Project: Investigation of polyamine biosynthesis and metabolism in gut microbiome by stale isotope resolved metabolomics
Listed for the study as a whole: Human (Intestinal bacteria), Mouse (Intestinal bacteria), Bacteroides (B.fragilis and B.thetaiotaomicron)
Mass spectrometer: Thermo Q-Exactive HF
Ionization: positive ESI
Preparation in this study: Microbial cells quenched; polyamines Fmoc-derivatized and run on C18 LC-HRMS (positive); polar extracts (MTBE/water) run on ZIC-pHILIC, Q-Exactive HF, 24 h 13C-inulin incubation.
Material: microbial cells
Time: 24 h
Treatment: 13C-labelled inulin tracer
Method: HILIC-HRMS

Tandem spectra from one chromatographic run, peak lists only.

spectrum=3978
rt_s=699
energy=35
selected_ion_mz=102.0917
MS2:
58.066 Th / 359
72.082 Th / 156
74.097 Th / 1000
102.092 Th / 91

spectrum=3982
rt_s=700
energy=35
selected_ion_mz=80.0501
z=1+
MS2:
53.039 Th / 15
63.999 Th / 14
80.050 Th / 1000

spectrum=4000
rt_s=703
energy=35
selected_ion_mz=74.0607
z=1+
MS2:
56.050 Th / 17
74.061 Th / 1000

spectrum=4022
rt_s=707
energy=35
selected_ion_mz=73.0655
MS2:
51.509 Th / 20
53.003 Th / 148
55.055 Th / 40
73.065 Th / 1000

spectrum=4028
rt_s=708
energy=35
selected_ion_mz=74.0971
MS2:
56.050 Th / 11
67.040 Th / 7
74.097 Th / 1000

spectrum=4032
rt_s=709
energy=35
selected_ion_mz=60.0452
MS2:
59.061 Th / 133
60.045 Th / 1000
60.082 Th / 12

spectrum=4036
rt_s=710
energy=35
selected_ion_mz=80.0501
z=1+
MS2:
53.039 Th / 12
63.999 Th / 11
80.050 Th / 1000

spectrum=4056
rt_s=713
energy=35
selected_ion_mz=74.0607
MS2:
56.050 Th / 6
74.061 Th / 1000

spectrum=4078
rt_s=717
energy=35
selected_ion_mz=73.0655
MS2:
53.003 Th / 97
55.055 Th / 53
63.810 Th / 35
70.866 Th / 42
73.066 Th / 1000

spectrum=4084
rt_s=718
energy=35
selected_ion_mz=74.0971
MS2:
56.050 Th / 19
72.045 Th / 16
74.097 Th / 1000

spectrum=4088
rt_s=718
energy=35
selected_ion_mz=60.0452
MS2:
59.061 Th / 143
60.045 Th / 1000
60.082 Th / 18

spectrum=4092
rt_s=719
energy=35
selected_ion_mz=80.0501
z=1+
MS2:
53.039 Th / 13
63.999 Th / 13
80.050 Th / 1000

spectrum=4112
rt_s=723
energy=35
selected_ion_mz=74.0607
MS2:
53.003 Th / 5
56.050 Th / 11
74.061 Th / 1000

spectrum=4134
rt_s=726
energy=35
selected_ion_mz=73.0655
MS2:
53.003 Th / 48
55.019 Th / 47
55.055 Th / 54
73.065 Th / 1000

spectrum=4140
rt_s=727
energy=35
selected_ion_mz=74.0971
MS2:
56.050 Th / 16
74.097 Th / 1000

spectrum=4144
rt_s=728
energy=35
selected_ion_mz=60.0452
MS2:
59.061 Th / 143
60.045 Th / 1000
60.082 Th / 21

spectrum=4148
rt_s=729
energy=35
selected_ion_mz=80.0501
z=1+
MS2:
53.040 Th / 14
63.999 Th / 14
80.050 Th / 1000

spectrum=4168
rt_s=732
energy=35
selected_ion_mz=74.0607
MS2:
56.050 Th / 8
74.061 Th / 1000

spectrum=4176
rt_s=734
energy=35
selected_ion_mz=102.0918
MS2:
58.066 Th / 352
72.081 Th / 140
74.097 Th / 1000
102.092 Th / 103

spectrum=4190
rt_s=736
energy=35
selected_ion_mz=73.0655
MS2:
53.003 Th / 64
54.787 Th / 26
55.019 Th / 33
55.055 Th / 43
56.050 Th / 33
69.888 Th / 28
73.066 Th / 1000

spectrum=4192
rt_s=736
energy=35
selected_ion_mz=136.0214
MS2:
59.050 Th / 27
81.071 Th / 15
91.055 Th / 11
93.070 Th / 30
95.086 Th / 11
136.022 Th / 1000

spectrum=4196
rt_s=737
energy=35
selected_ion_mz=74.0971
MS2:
56.050 Th / 8
74.097 Th / 1000

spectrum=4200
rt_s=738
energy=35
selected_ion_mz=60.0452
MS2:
59.061 Th / 129
60.045 Th / 1000
60.082 Th / 45

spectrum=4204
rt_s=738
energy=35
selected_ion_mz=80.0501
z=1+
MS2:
53.040 Th / 15
63.999 Th / 14
80.050 Th / 1000

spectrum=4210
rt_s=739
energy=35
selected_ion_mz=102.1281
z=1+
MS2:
58.066 Th / 39
72.081 Th / 15
74.097 Th / 116
102.128 Th / 1000

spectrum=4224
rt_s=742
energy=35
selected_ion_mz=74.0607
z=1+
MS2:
73.065 Th / 40
74.061 Th / 1000
74.097 Th / 826

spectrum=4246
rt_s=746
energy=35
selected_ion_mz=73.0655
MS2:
51.845 Th / 21
53.003 Th / 93
55.019 Th / 35
55.055 Th / 48
58.757 Th / 24
63.696 Th / 21
70.504 Th / 27
73.065 Th / 1000

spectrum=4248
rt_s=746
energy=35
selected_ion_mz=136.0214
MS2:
59.050 Th / 25
81.070 Th / 15
93.070 Th / 26
136.022 Th / 1000

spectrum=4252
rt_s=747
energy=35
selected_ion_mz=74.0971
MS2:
56.050 Th / 11
72.045 Th / 11
74.097 Th / 1000

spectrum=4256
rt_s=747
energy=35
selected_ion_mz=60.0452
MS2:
58.066 Th / 7
60.045 Th / 1000

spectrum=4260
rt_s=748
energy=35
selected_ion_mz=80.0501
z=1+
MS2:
53.039 Th / 17
63.999 Th / 13
80.050 Th / 1000

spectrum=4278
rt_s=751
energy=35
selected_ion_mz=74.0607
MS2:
56.050 Th / 7
74.061 Th / 1000

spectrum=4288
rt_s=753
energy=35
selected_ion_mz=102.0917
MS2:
58.066 Th / 328
72.081 Th / 153
74.097 Th / 1000
102.092 Th / 112

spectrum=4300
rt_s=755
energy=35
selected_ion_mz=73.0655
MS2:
52.486 Th / 23
52.892 Th / 26
53.003 Th / 169
55.019 Th / 41
55.055 Th / 28
73.066 Th / 1000

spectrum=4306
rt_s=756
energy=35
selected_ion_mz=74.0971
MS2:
56.050 Th / 8
74.097 Th / 1000

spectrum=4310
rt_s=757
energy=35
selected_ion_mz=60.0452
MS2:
59.061 Th / 125
60.045 Th / 1000
60.082 Th / 19

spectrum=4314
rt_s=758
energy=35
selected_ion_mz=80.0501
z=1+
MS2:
53.039 Th / 15
63.999 Th / 12
80.050 Th / 1000

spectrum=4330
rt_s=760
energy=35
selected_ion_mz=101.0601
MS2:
58.066 Th / 308
72.081 Th / 143
74.061 Th / 49
74.097 Th / 1000
101.060 Th / 44

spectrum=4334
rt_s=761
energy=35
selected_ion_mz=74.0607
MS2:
56.050 Th / 6
74.061 Th / 1000

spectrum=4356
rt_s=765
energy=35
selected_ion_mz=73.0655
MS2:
50.716 Th / 26
53.003 Th / 43
55.019 Th / 38
59.522 Th / 37
64.139 Th / 27
73.065 Th / 1000

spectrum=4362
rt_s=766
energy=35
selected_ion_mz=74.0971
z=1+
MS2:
56.050 Th / 12
74.097 Th / 1000

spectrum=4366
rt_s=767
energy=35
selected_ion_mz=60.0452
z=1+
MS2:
59.061 Th / 149
60.045 Th / 1000
60.082 Th / 15

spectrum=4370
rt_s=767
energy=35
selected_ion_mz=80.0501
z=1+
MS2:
53.039 Th / 15
63.999 Th / 11
80.050 Th / 1000

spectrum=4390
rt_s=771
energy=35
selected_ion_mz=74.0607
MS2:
73.066 Th / 44
74.061 Th / 1000
74.097 Th / 695

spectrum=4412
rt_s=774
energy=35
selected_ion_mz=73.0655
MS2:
53.003 Th / 42
55.055 Th / 43
55.098 Th / 21
61.091 Th / 23
73.066 Th / 1000

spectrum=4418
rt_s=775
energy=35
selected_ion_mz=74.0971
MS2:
56.050 Th / 9
74.097 Th / 1000

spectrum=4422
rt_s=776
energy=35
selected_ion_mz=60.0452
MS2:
59.061 Th / 144
60.045 Th / 1000
60.082 Th / 16

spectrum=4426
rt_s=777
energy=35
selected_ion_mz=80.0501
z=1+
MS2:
53.039 Th / 15
63.999 Th / 12
80.050 Th / 1000

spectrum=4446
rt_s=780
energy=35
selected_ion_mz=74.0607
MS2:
56.050 Th / 6
74.061 Th / 1000

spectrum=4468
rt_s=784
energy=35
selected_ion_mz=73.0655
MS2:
50.413 Th / 19
53.003 Th / 133
55.019 Th / 43
55.055 Th / 95
55.661 Th / 20
56.600 Th / 20
59.118 Th / 21
73.066 Th / 1000

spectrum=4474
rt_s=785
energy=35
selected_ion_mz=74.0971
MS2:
56.050 Th / 11
74.097 Th / 1000

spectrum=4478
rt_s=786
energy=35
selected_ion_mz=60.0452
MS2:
59.061 Th / 130
60.045 Th / 1000
60.082 Th / 16

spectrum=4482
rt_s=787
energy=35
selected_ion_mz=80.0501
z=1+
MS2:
53.039 Th / 20
61.011 Th / 6
63.999 Th / 10
80.050 Th / 1000

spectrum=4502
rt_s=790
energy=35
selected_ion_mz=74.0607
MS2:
56.050 Th / 6
74.061 Th / 1000

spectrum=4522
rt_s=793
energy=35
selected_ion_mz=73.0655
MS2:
53.003 Th / 49
55.019 Th / 47
55.055 Th / 71
58.042 Th / 30
59.137 Th / 29
63.526 Th / 31
66.530 Th / 27
69.800 Th / 35
73.066 Th / 1000

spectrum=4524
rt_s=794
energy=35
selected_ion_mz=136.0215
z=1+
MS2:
59.050 Th / 31
81.070 Th / 15
91.055 Th / 8
93.070 Th / 27
136.022 Th / 1000

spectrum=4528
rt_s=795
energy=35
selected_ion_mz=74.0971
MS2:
56.050 Th / 18
74.097 Th / 1000

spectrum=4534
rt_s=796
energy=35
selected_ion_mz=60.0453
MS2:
59.061 Th / 145
60.045 Th / 1000
60.082 Th / 15

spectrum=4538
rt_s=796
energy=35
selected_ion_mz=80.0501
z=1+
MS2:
53.039 Th / 17
63.999 Th / 14
80.050 Th / 1000

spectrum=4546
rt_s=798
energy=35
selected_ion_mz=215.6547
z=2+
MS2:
58.066 Th / 81
59.074 Th / 95
60.082 Th / 177
84.045 Th / 55
84.081 Th / 148
130.087 Th / 60
177.605 Th / 48
189.160 Th / 56
215.655 Th / 1000
260.160 Th / 62

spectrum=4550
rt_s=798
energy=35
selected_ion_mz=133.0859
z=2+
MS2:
55.055 Th / 56
73.066 Th / 1000
86.097 Th / 96
87.045 Th / 63
88.022 Th / 232
101.060 Th / 72
195.088 Th / 56

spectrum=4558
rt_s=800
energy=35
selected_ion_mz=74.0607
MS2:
56.050 Th / 9
74.061 Th / 1000

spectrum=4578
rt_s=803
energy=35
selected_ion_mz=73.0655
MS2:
51.885 Th / 30
53.003 Th / 135
55.019 Th / 45
55.055 Th / 36
65.710 Th / 35
73.065 Th / 1000

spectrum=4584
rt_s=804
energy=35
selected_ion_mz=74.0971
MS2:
56.050 Th / 9
74.097 Th / 1000

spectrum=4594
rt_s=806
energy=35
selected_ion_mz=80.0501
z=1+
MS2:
53.040 Th / 17
63.999 Th / 10
80.050 Th / 1000

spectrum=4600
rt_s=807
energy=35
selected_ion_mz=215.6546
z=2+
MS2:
58.066 Th / 79
59.074 Th / 68
60.082 Th / 136
84.081 Th / 159
127.112 Th / 64
130.086 Th / 61
189.160 Th / 61
214.155 Th / 100
215.655 Th / 1000
260.159 Th / 60

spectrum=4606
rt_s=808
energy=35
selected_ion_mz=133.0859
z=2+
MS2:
55.055 Th / 48
70.066 Th / 56
73.066 Th / 1000
74.069 Th / 33
86.097 Th / 47
87.044 Th / 68
88.022 Th / 242
101.060 Th / 52
116.071 Th / 39
195.088 Th / 46

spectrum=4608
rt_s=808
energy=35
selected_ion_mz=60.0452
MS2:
59.061 Th / 138
60.045 Th / 1000
60.082 Th / 17

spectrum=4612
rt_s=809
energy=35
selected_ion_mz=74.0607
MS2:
53.020 Th / 9
67.562 Th / 11
74.061 Th / 1000

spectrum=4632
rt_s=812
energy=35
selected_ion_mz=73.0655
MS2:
53.003 Th / 122
55.019 Th / 45
55.055 Th / 58
57.156 Th / 25
70.487 Th / 21
73.066 Th / 1000

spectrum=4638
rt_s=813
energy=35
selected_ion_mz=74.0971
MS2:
56.050 Th / 7
74.097 Th / 1000

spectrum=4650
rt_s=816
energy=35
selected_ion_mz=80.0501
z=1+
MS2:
53.040 Th / 12
63.999 Th / 15
80.050 Th / 1000

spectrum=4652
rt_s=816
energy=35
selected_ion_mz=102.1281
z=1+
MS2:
58.066 Th / 37
72.082 Th / 18
74.097 Th / 118
102.128 Th / 1000

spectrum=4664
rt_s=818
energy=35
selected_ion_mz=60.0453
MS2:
59.061 Th / 124
60.045 Th / 1000
60.082 Th / 12

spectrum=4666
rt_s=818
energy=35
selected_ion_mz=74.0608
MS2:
56.050 Th / 9
74.061 Th / 1000

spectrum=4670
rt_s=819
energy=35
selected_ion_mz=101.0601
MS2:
58.066 Th / 312
72.082 Th / 153
74.061 Th / 62
74.097 Th / 1000
101.060 Th / 59

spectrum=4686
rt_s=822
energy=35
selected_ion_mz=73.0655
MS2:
53.003 Th / 139
53.005 Th / 18
55.019 Th / 33
55.055 Th / 100
58.559 Th / 20
61.480 Th / 19
73.066 Th / 1000

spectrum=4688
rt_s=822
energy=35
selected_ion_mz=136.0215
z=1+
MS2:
59.050 Th / 29
81.071 Th / 12
91.055 Th / 5
93.070 Th / 26
136.022 Th / 1000

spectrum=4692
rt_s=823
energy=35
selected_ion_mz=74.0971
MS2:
56.050 Th / 9
72.045 Th / 9
74.097 Th / 1000

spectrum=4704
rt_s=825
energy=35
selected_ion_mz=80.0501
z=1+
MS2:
53.039 Th / 14
63.999 Th / 13
80.050 Th / 1000

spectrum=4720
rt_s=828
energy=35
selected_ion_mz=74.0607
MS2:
73.065 Th / 37
74.061 Th / 1000
74.097 Th / 761

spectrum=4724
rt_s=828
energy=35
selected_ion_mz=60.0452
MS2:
59.061 Th / 130
60.045 Th / 1000
60.082 Th / 13

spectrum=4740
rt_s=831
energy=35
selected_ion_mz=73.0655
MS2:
53.003 Th / 68
55.055 Th / 39
56.050 Th / 32
60.082 Th / 36
64.969 Th / 34
69.077 Th / 30
73.066 Th / 1000

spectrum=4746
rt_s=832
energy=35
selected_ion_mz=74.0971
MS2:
73.065 Th / 39
74.061 Th / 1000
74.097 Th / 766

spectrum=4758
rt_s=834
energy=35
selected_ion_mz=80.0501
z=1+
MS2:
53.040 Th / 15
61.011 Th / 5
63.999 Th / 13
80.050 Th / 1000

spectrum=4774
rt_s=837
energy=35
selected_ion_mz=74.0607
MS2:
56.050 Th / 7
74.061 Th / 1000

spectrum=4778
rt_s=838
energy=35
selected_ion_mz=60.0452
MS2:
59.061 Th / 145
60.045 Th / 1000
60.082 Th / 18

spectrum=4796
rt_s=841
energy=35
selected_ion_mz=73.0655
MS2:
53.003 Th / 138
54.516 Th / 20
55.055 Th / 53
63.890 Th / 20
73.065 Th / 1000

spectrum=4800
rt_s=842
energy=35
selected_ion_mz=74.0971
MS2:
56.050 Th / 24
74.097 Th / 1000

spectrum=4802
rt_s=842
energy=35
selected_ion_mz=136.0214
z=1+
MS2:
59.050 Th / 30
72.073 Th / 29
73.076 Th / 12
74.079 Th / 24
81.070 Th / 13
93.070 Th / 30
95.086 Th / 9
118.077 Th / 14
120.084 Th / 15
136.022 Th / 1000

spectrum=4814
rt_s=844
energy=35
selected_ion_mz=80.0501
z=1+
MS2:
53.039 Th / 16
63.999 Th / 15
80.050 Th / 1000

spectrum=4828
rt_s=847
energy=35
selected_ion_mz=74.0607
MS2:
73.065 Th / 40
74.061 Th / 1000
74.097 Th / 717

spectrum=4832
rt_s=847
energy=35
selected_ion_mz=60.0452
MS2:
59.061 Th / 129
60.045 Th / 1000
60.082 Th / 14

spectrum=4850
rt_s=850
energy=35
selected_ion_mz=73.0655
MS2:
53.003 Th / 71
69.822 Th / 38
73.066 Th / 1000

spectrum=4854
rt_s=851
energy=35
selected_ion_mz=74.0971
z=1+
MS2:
56.050 Th / 7
74.097 Th / 1000

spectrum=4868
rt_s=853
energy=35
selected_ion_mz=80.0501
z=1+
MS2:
53.039 Th / 16
63.998 Th / 11
80.050 Th / 1000

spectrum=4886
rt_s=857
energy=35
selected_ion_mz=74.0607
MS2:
56.050 Th / 7
74.061 Th / 1000

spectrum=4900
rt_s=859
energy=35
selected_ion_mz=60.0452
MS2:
59.061 Th / 112
60.045 Th / 1000
60.082 Th / 12

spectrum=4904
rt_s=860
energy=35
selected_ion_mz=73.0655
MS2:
53.003 Th / 198
53.834 Th / 24
54.335 Th / 21
54.659 Th / 26
55.019 Th / 28
55.055 Th / 58
65.591 Th / 28
68.588 Th / 25
73.066 Th / 1000

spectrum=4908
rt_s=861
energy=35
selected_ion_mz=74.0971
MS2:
56.050 Th / 20
74.097 Th / 1000
